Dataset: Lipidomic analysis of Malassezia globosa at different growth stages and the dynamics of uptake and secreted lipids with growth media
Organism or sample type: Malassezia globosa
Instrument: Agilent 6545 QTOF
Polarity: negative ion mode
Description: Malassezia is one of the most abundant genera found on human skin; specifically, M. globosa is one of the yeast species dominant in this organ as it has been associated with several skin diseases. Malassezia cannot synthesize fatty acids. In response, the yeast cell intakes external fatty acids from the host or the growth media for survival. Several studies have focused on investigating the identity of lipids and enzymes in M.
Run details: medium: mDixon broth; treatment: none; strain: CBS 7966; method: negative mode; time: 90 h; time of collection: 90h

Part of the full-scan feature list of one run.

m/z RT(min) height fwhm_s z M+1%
193.011 12.43 9.2e2 3 - -
132.020 12.44 9.6e2 3 - -
201.056 12.46 8.8e2 3 - -
148.008 12.46 1.1e3 3 - -
112.007 12.47 1.7e3 5 - -
107.025 12.47 1.1e3 4 - -
104.001 12.47 1.0e3 5 - -
957.972 12.48 8.8e2 3 - -
104.020 12.51 9.9e2 2 - -
218.014 12.51 9.2e2 3 - -
158.025 12.51 8.5e2 9 - -
160.008 12.52 1.1e3 3 - -
174.024 12.53 1.7e3 8 - -
105.017 12.53 1.5e3 2 - -
102.005 12.53 1.0e3 3 - -
206.015 12.55 1.1e3 6 - -
156.014 12.58 1.5e3 4 - -
202.998 12.58 1.0e3 2 - -
284.269 12.58 8.5e2 28 - -
983.992 12.58 9.9e2 20 - -
219.027 12.59 1.2e3 4 - -
132.923 12.63 1.8e3 3 - -
230.015 12.63 1.1e3 3 - -
123.902 12.63 1.5e3 4 - -
132.013 12.64 1.6e3 3 - -
207.011 12.65 1.3e3 2 - -
233.029 12.68 1.1e3 5 - -
247.025 12.69 1.5e3 8 - -
129.002 12.70 9.8e2 1 - -
107.025 12.72 1.0e3 10 - -
177.017 12.72 9.7e2 13 - -
109.041 12.72 1.0e3 8 - -
957.968 12.72 8.7e2 15 - -
335.013 12.73 1.9e3 3 - -
337.206 12.73 1.0e3 4 - -
744.519 12.73 9.6e2 3 1 64
723.520 12.73 8.7e2 7 - -
665.494 12.74 1.5e3 5 1 61
247.061 12.74 1.4e3 9 - -
128.999 12.74 1.3e3 2 - -
